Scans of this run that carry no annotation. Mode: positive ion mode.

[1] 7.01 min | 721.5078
No.,M/Z,intensity
1,718.556,1
2,721.508,100

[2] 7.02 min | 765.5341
No.,M/Z,intensity
1,761.585,1
2,765.533,100

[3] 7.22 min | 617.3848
No.,M/Z,intensity
1,89.060,10
2,133.087,4
3,144.078,4
4,166.090,4
5,177.112,5
6,188.100,6
7,210.117,4
8,232.130,3
9,254.144,3
10,366.271,4
11,377.212,4
12,413.981,4
13,477.989,3
14,540.007,6
15,610.387,3
16,615.428,6
17,615.725,10
18,617.382,100

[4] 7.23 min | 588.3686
No.,M/Z,intensity
1,89.061,10
2,133.087,11
3,166.090,5
4,177.113,7
5,188.102,4
6,210.115,5
7,221.139,4
8,232.132,5
9,254.142,3
10,309.171,3
11,322.241,3
12,325.221,3
13,581.368,3
14,585.388,6
15,586.027,4
16,586.381,9
17,586.711,9
18,588.366,100

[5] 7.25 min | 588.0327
No.,M/Z,intensity
1,89.059,8
2,102.069,3
3,133.087,8
4,144.074,3
5,155.098,6
6,166.088,3
7,177.113,6
8,188.104,6
9,210.114,7
10,232.130,5
11,276.155,3
12,580.716,3
13,581.042,3
14,584.878,7
15,585.392,6
16,586.022,4
17,586.367,9
18,588.032,100

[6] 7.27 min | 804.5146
No.,M/Z,intensity
1,89.060,2
2,133.087,3
3,177.112,2
4,184.073,1
5,221.137,1
6,243.151,1
7,265.160,1
8,283.262,4
9,284.265,1
10,309.187,1
11,551.299,1
12,793.513,2
13,794.012,1
14,794.534,1
15,801.516,1
16,802.035,19
17,802.539,18
18,804.513,100

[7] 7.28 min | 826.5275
No.,M/Z,intensity
1,89.059,2
2,117.092,1
3,133.085,3
4,177.112,2
5,283.263,3
6,284.269,1
7,309.184,1
8,313.312,1
9,419.322,1
10,763.536,1
11,793.528,2
12,794.026,2
13,794.528,1
14,822.504,1
15,823.572,10
16,824.051,13
17,824.552,16
18,826.524,100

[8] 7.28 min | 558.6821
No.,M/Z,intensity
1,89.060,8
2,133.085,8
3,144.078,2
4,155.099,2
5,166.092,7
6,177.112,8
7,188.104,6
8,199.123,2
9,210.116,5
10,221.140,4
11,232.129,4
12,254.147,2
13,265.141,2
14,551.685,3
15,555.380,2
16,556.671,5
17,557.014,6
18,558.680,100

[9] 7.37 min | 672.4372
No.,M/Z,intensity
1,89.060,5
2,133.087,8
3,155.101,1
4,177.112,4
5,199.125,2
6,221.138,2
7,243.150,1
8,265.168,1
9,283.263,10
10,284.267,2
11,313.311,1
12,653.483,1
13,661.443,1
14,661.944,2
15,669.955,10
16,670.458,8
17,670.505,5
18,672.433,100

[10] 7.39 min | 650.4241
No.,M/Z,intensity
1,89.059,5
2,133.087,5
3,155.101,1
4,177.113,4
5,199.128,1
6,221.139,3
7,232.129,1
8,265.165,1
9,283.266,2
10,313.314,1
11,333.191,1
12,639.429,2
13,639.927,1
14,647.415,2
15,647.474,5
16,647.943,9
17,648.448,8
18,650.421,100

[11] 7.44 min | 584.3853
No.,M/Z,intensity
1,80.056,1
2,89.060,6
3,117.093,1
4,133.087,6
5,144.078,1
6,155.099,2
7,177.113,6
8,188.104,1
9,199.126,2
10,221.142,4
11,243.155,1
12,283.262,2
13,573.393,2
14,573.891,1
15,581.377,1
16,581.903,4
17,582.404,3
18,584.382,100

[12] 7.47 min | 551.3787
No.,M/Z,intensity
1,85.101,34
2,89.060,100
3,133.085,81
4,144.078,49
5,166.090,57
6,177.113,30
7,188.104,85
8,210.119,38
9,232.131,57
10,322.242,43
11,333.188,25
12,377.216,25
13,421.240,27
14,439.251,25
15,439.753,23
16,548.360,38
17,548.846,25
18,551.379,23

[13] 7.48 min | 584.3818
No.,M/Z,intensity
1,89.060,3
2,117.093,1
3,133.085,3
4,144.078,1
5,155.098,1
6,177.113,3
7,188.102,1
8,210.116,1
9,221.137,1
10,254.141,1
11,313.308,1
12,573.392,3
13,573.890,2
14,574.395,1
15,581.380,1
16,581.905,5
17,582.406,4
18,584.383,100

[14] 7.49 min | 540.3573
No.,M/Z,intensity
1,89.060,4
2,133.086,5
3,144.077,1
4,155.100,1
5,166.090,1
6,177.113,5
7,188.102,1
8,199.127,2
9,210.117,2
10,221.140,2
11,417.239,1
12,529.364,3
13,529.867,2
14,537.349,1
15,537.873,3
16,538.385,2
17,538.460,5
18,540.356,100

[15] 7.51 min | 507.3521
No.,M/Z,intensity
1,89.060,100
2,97.103,19
3,133.087,47
4,144.077,39
5,159.078,24
6,166.090,45
7,177.111,52
8,188.103,36
9,210.118,39
10,310.286,40
11,333.186,24
12,377.210,20
13,395.227,35
14,395.727,24
15,504.332,21
16,504.823,25
17,505.349,20
18,507.356,17

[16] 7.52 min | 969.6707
No.,M/Z,intensity
1,89.061,1
2,965.719,2
3,966.715,1
4,967.666,1
5,967.708,1
6,969.669,100

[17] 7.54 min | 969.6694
No.,M/Z,intensity
1,965.717,3
2,966.716,1
3,967.695,1
4,969.669,100

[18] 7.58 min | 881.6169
No.,M/Z,intensity
1,877.662,2
2,881.617,100

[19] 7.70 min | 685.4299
No.,M/Z,intensity
1,89.060,7
2,117.089,2
3,133.087,7
4,166.090,3
5,177.114,7
6,232.128,2
7,276.163,3
8,309.167,3
9,357.343,2
10,459.280,3
11,579.660,2
12,678.095,3
13,678.444,3
14,683.445,2
15,683.469,3
16,683.536,7
17,683.776,14
18,685.429,100

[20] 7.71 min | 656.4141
No.,M/Z,intensity
1,89.060,6
2,117.095,2
3,133.084,5
4,144.078,3
5,177.112,4
6,210.121,2
7,221.139,4
8,377.211,2
9,421.240,3
10,639.501,3
11,648.746,2
12,649.084,4
13,653.417,3
14,653.460,2
15,654.078,3
16,654.427,11
17,654.762,11
18,656.412,100

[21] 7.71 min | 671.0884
No.,M/Z,intensity
1,89.061,6
2,133.086,5
3,166.090,3
4,177.113,3
5,221.129,3
6,227.128,2
7,263.822,2
8,276.152,2
9,333.192,2
10,378.921,3
11,393.264,2
12,656.066,2
13,656.410,2
14,663.432,3
15,668.534,2
16,669.107,11
17,669.441,14
18,671.088,100

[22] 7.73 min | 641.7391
No.,M/Z,intensity
1,89.060,8
2,133.089,6
3,166.090,3
4,177.113,5
5,188.105,2
6,221.136,2
7,232.128,3
8,265.144,2
9,357.333,2
10,393.258,2
11,421.247,2
12,634.067,2
13,634.413,2
14,639.397,4
15,639.502,5
16,639.748,9
17,640.086,12
18,641.738,100

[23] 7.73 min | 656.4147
No.,M/Z,intensity
1,89.060,5
2,117.090,3
3,133.085,5
4,141.165,3
5,166.092,3
6,177.111,4
7,188.106,3
8,232.125,3
9,254.143,3
10,265.162,2
11,648.740,4
12,649.083,4
13,653.404,3
14,653.434,2
15,654.422,14
16,654.483,2
17,654.757,15
18,656.411,100

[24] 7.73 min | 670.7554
No.,M/Z,intensity
1,85.104,3
2,89.061,3
3,133.088,6
4,227.131,3
5,254.144,3
6,276.160,3
7,283.179,3
8,341.341,2
9,349.230,3
10,377.222,4
11,380.283,2
12,656.417,3
13,663.759,3
14,667.482,2
15,668.435,4
16,668.509,3
17,669.100,16
18,670.756,100

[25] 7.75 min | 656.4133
No.,M/Z,intensity
1,85.100,2
2,89.061,3
3,133.087,5
4,141.165,3
5,144.078,3
6,166.091,3
7,177.114,5
8,210.117,2
9,232.132,2
10,254.144,2
11,463.242,2
12,640.512,2
13,648.747,3
14,649.082,3
15,653.405,5
16,654.427,18
17,654.758,10
18,656.411,100

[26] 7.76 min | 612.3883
No.,M/Z,intensity
1,89.060,8
2,117.090,2
3,133.085,8
4,144.079,2
5,166.091,3
6,177.113,4
7,188.103,3
8,210.113,4
9,221.141,2
10,232.128,3
11,254.143,2
12,309.170,2
13,421.238,2
14,604.724,3
15,605.059,4
16,610.399,11
17,610.732,8
18,612.385,100

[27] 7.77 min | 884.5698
No.,M/Z,intensity
1,80.056,1
2,89.061,2
3,133.085,2
4,144.075,1
5,177.111,1
6,188.105,1
7,205.149,1
8,265.167,1
9,341.341,1
10,851.561,1
11,852.063,1
12,873.571,1
13,880.605,4
14,881.605,2
15,882.091,9
16,882.592,11
17,884.568,100

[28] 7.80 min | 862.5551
No.,M/Z,intensity
1,89.059,1
2,133.085,3
3,144.075,1
4,166.088,1
5,177.114,2
6,221.139,2
7,311.297,1
8,312.299,2
9,829.547,1
10,830.055,1
11,830.557,1
12,852.069,1
13,852.565,1
14,858.604,1
15,859.610,1
16,860.079,12
17,860.578,11
18,862.554,100

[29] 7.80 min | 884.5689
No.,M/Z,intensity
1,89.061,2
2,102.067,1
3,133.086,3
4,144.078,1
5,166.089,1
6,177.119,1
7,506.392,1
8,841.044,1
9,851.552,2
10,852.070,2
11,852.568,2
12,879.599,3
13,880.605,41
14,881.605,16
15,882.089,8
16,882.594,16
17,884.567,100

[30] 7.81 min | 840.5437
No.,M/Z,intensity
1,89.061,2
2,117.092,1
3,133.087,2
4,177.112,2
5,221.139,1
6,265.165,1
7,341.343,1
8,385.372,1
9,807.533,1
10,808.031,1
11,808.551,1
12,830.048,1
13,835.578,1
14,836.578,13
15,837.584,6
16,838.065,16
17,838.566,16
18,840.542,100
